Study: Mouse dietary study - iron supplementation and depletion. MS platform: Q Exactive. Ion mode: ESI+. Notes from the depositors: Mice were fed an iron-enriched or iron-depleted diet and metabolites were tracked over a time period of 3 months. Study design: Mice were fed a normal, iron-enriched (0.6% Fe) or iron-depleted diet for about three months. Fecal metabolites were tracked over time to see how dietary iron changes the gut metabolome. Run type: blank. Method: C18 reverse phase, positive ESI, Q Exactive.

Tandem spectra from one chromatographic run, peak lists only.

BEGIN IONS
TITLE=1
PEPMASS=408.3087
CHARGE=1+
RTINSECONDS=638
81.0192 99
94.0270 36
108.0426 8
122.0579 9
136.0736 12
150.0889 17
164.1049 18
178.1203 13
192.1357 15
206.1521 18
220.1671 5
221.1750 28
236.1624 7
248.1626 7
250.1779 100
266.1727 34
362.3032 4
406.2924 4
END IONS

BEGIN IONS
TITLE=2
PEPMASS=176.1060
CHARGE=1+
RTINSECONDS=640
82.0532 7
93.0453 5
94.0531 14
95.0610 4
96.0450 2
108.0572 1
108.0687 5
109.0401 2
120.0559 1
134.0715 46
135.0793 100
136.0746 3
136.0869 1
149.0822 2
153.0897 4
161.0825 2
176.1060 40
END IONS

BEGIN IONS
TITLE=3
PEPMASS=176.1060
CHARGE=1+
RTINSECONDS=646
82.0532 7
93.0453 4
94.0531 14
95.0609 4
96.0449 1
108.0686 5
109.0401 2
120.0559 1
134.0715 46
135.0792 100
136.0745 2
136.0868 1
149.0823 1
153.0897 4
161.0823 2
176.1059 41
END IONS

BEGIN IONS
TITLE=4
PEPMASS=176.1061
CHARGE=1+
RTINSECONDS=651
82.0532 8
93.0453 4
94.0531 14
95.0609 4
96.0450 1
108.0686 5
109.0400 2
120.0560 2
134.0715 46
135.0792 100
136.0744 2
136.0866 1
149.0822 1
153.0897 4
161.0823 2
176.1059 41
END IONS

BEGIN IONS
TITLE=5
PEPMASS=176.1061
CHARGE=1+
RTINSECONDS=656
82.0532 7
93.0452 4
94.0531 14
95.0609 4
96.0449 2
108.0686 5
109.0400 2
120.0559 2
134.0715 45
135.0792 100
136.0744 2
136.0866 1
149.0823 1
153.0896 4
161.0822 2
176.1058 41
END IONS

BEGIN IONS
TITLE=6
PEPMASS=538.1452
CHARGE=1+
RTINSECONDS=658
91.0580 4
149.0453 4
167.0556 9
207.0308 1
223.0639 69
225.0431 47
227.0224 7
239.0953 2
281.0511 10
283.0300 4
297.0831 5
299.0619 100
322.0775 1
344.9774 5
359.0297 3
415.0371 3
418.9958 6
503.1071 3
END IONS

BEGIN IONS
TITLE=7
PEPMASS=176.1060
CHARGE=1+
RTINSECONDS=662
82.0532 8
93.0453 4
94.0531 15
95.0609 4
96.0450 1
108.0687 5
109.0401 2
120.0559 1
134.0715 47
135.0793 100
136.0746 3
136.0869 1
149.0824 2
153.0897 4
161.0824 2
176.1059 41
END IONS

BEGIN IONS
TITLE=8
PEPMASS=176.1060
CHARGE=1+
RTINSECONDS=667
82.0532 7
93.0452 4
94.0531 13
95.0609 4
96.0449 1
108.0686 5
109.0400 2
120.0559 2
134.0715 45
135.0792 100
136.0744 2
136.0867 1
149.0824 1
153.0896 4
161.0823 2
176.1058 41
END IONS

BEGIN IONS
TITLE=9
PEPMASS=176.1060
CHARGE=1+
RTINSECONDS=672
82.0532 7
93.0453 4
94.0531 13
95.0609 4
96.0450 1
108.0686 5
109.0401 3
120.0560 1
126.0427 1
134.0715 44
135.0792 100
136.0745 2
136.0867 1
149.0823 1
153.0897 4
161.0823 2
176.1059 43
END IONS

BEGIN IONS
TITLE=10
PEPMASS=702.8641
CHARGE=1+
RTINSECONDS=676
90.9773 45
158.9642 56
226.9516 100
294.9386 6
319.8790 1
362.9264 18
430.9130 4
END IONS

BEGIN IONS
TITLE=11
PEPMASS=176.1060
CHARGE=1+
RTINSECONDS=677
82.0532 6
93.0453 4
94.0531 13
95.0609 4
96.0449 2
108.0686 4
109.0400 2
120.0559 1
134.0715 43
135.0792 100
136.0745 2
149.0823 1
153.0897 4
161.0821 2
176.1058 42
END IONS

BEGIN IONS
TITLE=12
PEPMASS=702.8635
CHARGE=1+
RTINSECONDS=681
90.9773 44
158.9643 54
226.9518 100
294.9401 7
362.9263 17
430.9141 5
609.6326 1
END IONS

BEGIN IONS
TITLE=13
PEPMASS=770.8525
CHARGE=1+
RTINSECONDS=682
81.8734 1
87.9699 1
90.9773 38
105.1420 1
158.9643 61
226.9518 100
294.9395 5
347.0120 1
362.9267 17
430.9132 10
END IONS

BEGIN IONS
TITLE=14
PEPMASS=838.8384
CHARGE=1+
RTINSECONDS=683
90.9773 33
103.9759 2
158.9642 49
226.9518 100
294.9389 7
362.9268 27
430.9146 20
462.2961 2
498.9067 2
END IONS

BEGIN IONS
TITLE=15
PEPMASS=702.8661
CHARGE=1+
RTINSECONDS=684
90.9773 44
158.9643 55
226.9518 100
294.9388 7
362.9267 20
430.9136 5
END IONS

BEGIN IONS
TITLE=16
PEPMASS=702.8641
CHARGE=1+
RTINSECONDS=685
90.9773 40
158.9643 58
226.9517 100
294.9392 5
362.9271 17
430.9137 4
END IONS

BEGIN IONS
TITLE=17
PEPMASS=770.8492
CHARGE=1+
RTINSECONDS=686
90.9773 36
133.8868 1
158.9643 52
161.0220 1
200.1710 1
226.9518 100
251.7145 1
252.8457 1
294.9385 7
362.9268 22
430.9141 11
709.5047 1
END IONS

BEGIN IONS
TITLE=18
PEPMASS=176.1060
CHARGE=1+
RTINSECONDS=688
82.0532 7
93.0453 4
94.0532 14
95.0610 4
96.0450 1
108.0687 5
109.0401 3
120.0560 2
126.0426 1
134.0715 45
135.0793 100
136.0745 2
149.0824 1
153.0898 4
161.0824 2
176.1059 40
END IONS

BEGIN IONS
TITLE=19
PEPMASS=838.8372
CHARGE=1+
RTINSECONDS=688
89.9227 1
90.9772 30
158.9643 48
208.9289 1
226.9518 100
294.9391 5
362.9271 23
430.9151 15
END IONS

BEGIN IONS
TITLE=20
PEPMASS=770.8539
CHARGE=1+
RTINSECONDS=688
89.0584 1
90.9773 37
158.9643 49
226.9518 100
234.2208 1
294.9386 7
362.9273 21
430.9148 10
470.6599 1
END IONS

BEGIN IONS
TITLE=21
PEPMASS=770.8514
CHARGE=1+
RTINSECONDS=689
90.9773 40
138.9484 1
158.9643 55
169.1764 1
226.9518 100
271.9746 1
294.9403 6
362.9264 23
430.9163 9
END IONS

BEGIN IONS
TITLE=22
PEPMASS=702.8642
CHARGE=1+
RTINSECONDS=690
90.9773 42
158.9643 50
226.9518 100
294.9391 7
362.9265 18
430.9138 4
END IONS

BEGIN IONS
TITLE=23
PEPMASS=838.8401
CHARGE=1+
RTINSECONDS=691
90.9773 30
103.9095 1
158.9643 50
226.9517 100
294.9395 6
362.9264 24
430.9142 20
462.1258 1
498.8986 2
END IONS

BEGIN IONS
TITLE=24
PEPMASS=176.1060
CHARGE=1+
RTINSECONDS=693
82.0532 7
93.0453 4
94.0531 15
95.0609 4
96.0450 1
108.0687 5
109.0401 3
120.0560 2
134.0715 47
135.0793 100
136.0745 2
136.0869 1
149.0825 1
153.0898 4
161.0823 2
176.1059 40
END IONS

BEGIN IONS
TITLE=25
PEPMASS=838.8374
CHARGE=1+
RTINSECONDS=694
90.9773 32
158.9644 51
226.9518 100
294.9402 6
362.9268 23
430.9151 16
498.9024 4
513.2802 1
661.5539 1
735.2343 1
810.4117 2
END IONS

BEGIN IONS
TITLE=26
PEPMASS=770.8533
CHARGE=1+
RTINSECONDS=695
90.9773 38
158.9644 51
226.9518 100
294.9384 6
362.9270 22
430.9156 8
END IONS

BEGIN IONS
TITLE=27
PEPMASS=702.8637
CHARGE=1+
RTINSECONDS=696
90.9773 44
158.9643 53
226.9518 100
294.9389 7
362.9264 17
430.9143 5
END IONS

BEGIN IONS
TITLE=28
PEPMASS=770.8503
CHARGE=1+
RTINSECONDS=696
90.9772 39
158.9642 55
226.9516 100
294.9388 7
333.0068 1
362.9265 23
430.9123 9
END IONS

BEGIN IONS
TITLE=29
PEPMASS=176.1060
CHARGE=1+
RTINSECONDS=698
82.0532 6
93.0453 4
94.0531 14
95.0609 3
96.0450 1
108.0686 4
109.0401 3
120.0559 1
134.0715 45
135.0793 100
136.0745 2
136.0869 1
153.0898 4
161.0823 2
176.1059 40
END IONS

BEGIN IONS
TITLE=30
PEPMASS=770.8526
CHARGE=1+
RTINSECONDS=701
90.9773 32
158.9643 46
226.9517 100
294.9395 5
362.9266 20
430.9143 10
END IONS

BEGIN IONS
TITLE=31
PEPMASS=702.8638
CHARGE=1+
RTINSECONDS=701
90.9773 38
158.9643 50
226.9518 100
294.9391 7
362.9265 19
430.9148 5
END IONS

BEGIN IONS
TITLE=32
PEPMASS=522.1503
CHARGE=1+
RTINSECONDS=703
91.0580 6
149.0450 14
167.0556 23
221.0844 2
239.0951 7
266.9991 1
281.0511 11
283.0306 6
299.0619 100
344.9766 14
359.0287 7
415.0369 10
503.1078 3
END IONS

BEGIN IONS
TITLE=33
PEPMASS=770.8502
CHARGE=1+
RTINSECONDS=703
90.9773 37
158.9644 53
226.9518 100
294.9399 6
362.9267 21
430.9146 10
498.8961 1
END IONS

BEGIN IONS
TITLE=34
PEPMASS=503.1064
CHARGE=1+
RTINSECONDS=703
91.0581 16
149.0451 17
167.0556 41
221.0845 2
239.0952 11
266.9981 3
281.0508 10
283.0304 12
299.0619 100
322.0764 2
344.9771 20
359.0294 10
363.1843 1
367.9954 2
389.6659 1
415.0377 13
438.2694 1
445.7400 1
END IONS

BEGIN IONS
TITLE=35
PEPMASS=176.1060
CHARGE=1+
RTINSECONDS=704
82.0532 6
93.0453 4
94.0531 14
95.0609 3
96.0449 1
108.0686 4
109.0401 3
120.0559 1
134.0715 46
135.0793 100
136.0745 1
136.0869 1
149.0825 1
153.0897 4
161.0823 2
176.1058 40
END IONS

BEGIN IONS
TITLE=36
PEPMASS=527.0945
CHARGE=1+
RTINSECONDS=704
91.0580 21
149.0453 11
167.0560 24
169.0529 26
283.0513 9
299.0623 16
300.0626 30
301.0599 78
302.0605 100
303.0572 42
304.0565 39
346.9719 13
347.9765 22
349.9744 10
362.0273 8
364.0233 11
420.0355 20
508.1025 10
END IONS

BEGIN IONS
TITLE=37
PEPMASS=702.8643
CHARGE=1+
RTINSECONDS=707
90.9773 40
158.9643 57
226.9518 100
294.9390 7
362.9264 19
430.9138 5
END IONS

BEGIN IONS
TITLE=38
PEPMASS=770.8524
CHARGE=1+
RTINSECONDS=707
90.9773 34
158.9644 51
226.9519 100
294.9388 5
362.9265 21
430.9147 9
END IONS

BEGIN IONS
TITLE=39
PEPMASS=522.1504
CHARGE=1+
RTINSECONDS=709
91.0580 8
149.0450 11
167.0556 25
221.0850 2
239.0950 6
266.9996 1
281.0513 10
283.0305 7
299.0619 100
344.9767 14
359.0290 8
415.0379 10
503.1064 3
END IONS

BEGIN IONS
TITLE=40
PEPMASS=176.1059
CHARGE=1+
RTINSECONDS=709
82.0532 5
93.0453 4
94.0531 12
95.0609 3
96.0450 1
108.0687 4
109.0401 2
120.0559 1
134.0715 41
135.0793 100
136.0745 2
136.0869 1
153.0898 4
161.0823 1
176.1058 43
END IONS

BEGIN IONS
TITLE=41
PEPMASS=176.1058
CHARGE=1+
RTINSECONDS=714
82.0532 6
93.0453 4
94.0531 15
95.0609 4
96.0450 2
108.0686 5
109.0401 2
120.0560 1
126.0427 1
134.0715 47
135.0793 100
136.0745 2
136.0868 1
153.0898 4
161.0824 1
176.1059 40
END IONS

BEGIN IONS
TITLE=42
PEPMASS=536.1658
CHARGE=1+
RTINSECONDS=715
91.0579 6
149.0450 22
167.0555 22
221.0845 4
223.0638 4
225.0430 5
239.0949 8
266.9991 1
281.0509 14
283.0305 6
297.0833 1
299.0618 100
326.9655 1
344.9765 17
359.0286 9
415.0369 13
503.1075 4
END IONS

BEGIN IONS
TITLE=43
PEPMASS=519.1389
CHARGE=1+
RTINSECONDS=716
91.0580 17
114.0736 1
149.0450 17
167.0556 37
190.0712 1
221.0843 3
223.0638 3
225.0430 6
239.0951 8
266.9992 2
281.0510 11
283.0306 11
299.0618 100
322.0779 1
342.9977 1
344.9766 22
359.0286 8
415.0370 9
END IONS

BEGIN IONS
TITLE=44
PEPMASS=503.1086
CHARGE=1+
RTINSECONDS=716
91.0580 21
114.0737 2
149.0450 24
167.0556 53
190.0718 2
221.0845 4
225.0428 1
239.0951 12
266.9995 2
281.0511 11
283.0305 9
299.0618 100
322.0762 1
342.9969 1
344.9766 29
359.0286 13
415.0369 16
503.1075 1
END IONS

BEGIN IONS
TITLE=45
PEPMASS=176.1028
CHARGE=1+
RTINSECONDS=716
82.0532 6
93.0452 4
94.0531 14
95.0609 4
96.0449 1
108.0686 4
109.0400 3
120.0559 1
134.0714 45
135.0792 100
136.0744 1
153.0897 4
161.0823 2
176.1058 41
END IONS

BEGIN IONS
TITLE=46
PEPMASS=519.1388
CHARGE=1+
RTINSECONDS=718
91.0580 18
114.0738 2
149.0451 15
167.0556 36
190.0716 1
221.0845 3
223.0638 3
225.0431 6
239.0949 8
266.9988 3
281.0511 11
283.0306 10
299.0619 100
324.9862 1
342.9984 1
344.9767 21
359.0290 9
415.0370 9
END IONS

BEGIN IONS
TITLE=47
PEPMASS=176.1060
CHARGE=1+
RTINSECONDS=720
82.0532 6
93.0452 4
94.0531 15
95.0609 3
96.0449 1
108.0686 5
109.0400 3
120.0559 1
126.0426 1
134.0715 46
135.0792 100
136.0745 2
136.0868 1
153.0897 4
161.0824 1
176.1058 39
END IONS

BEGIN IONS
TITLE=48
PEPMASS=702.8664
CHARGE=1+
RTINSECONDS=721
90.9772 41
158.9642 56
226.9516 100
294.9384 7
362.9262 21
430.9127 4
END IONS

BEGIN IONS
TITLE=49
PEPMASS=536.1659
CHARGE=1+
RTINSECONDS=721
91.0580 6
149.0450 20
167.0556 23
221.0847 3
223.0637 4
225.0429 5
239.0950 8
266.9987 1
281.0509 13
283.0306 6
299.0618 100
344.9765 16
359.0285 9
415.0370 13
503.1075 4
END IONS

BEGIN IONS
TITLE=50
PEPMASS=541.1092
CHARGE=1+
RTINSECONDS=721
91.0580 14
149.0449 8
151.0419 9
167.0558 23
168.0556 14
169.0523 22
200.9525 100
299.0612 10
300.0623 28
301.0596 63
302.0602 81
303.0569 42
304.0578 30
336.9274 12
347.9742 9
348.9723 9
420.0327 12
508.1023 11
END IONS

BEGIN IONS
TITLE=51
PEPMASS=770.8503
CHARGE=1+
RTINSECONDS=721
90.9772 37
158.9643 47
226.9517 100
294.9392 7
362.9265 22
430.9144 10
END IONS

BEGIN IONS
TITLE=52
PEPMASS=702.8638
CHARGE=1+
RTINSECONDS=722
90.9773 39
158.9643 52
226.9517 100
294.9389 7
362.9268 19
430.9138 5
END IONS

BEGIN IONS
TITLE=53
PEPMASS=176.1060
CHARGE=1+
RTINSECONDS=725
82.0532 6
93.0453 4
94.0531 13
95.0609 3
96.0450 1
108.0687 4
109.0401 3
120.0560 1
134.0715 43
135.0793 100
136.0745 2
136.0867 1
149.0821 1
153.0897 4
161.0825 1
176.1058 41
END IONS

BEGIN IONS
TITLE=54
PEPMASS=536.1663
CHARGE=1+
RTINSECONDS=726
91.0580 9
149.0451 13
167.0556 27
221.0848 2
223.0639 4
225.0431 4
239.0951 8
266.9992 1
281.0510 11
283.0307 7
299.0619 100
344.9767 15
359.0288 9
415.0373 12
503.1070 4
END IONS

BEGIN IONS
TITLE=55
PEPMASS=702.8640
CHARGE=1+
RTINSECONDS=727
90.9773 38
158.9644 56
226.9518 100
294.9394 7
362.9269 17
430.9148 4
END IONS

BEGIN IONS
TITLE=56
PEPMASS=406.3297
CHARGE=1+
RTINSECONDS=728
170.0426 3
276.2549 4
328.0154 8
329.0190 16
332.2174 4
360.2859 2
360.3239 93
406.3297 100
END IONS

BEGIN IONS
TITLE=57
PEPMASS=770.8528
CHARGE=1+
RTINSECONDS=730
90.9773 35
158.9644 52
226.9518 100
294.9388 6
362.9269 22
430.9144 9
END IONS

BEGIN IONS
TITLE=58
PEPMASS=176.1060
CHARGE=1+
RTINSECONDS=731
82.0532 6
93.0453 5
94.0531 15
95.0609 3
96.0449 1
108.0686 5
109.0401 3
120.0559 1
134.0715 45
135.0793 100
136.0745 1
136.0870 1
153.0897 4
161.0824 2
176.1059 38
END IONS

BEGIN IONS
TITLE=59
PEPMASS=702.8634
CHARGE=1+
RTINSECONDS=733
90.9773 41
158.9643 53
226.9518 100
294.9389 6
362.9267 18
430.9142 4
END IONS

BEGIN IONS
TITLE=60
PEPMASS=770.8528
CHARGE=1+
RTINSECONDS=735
90.9773 37
158.9643 50
226.9517 100
294.9391 6
362.9265 22
430.9142 10
END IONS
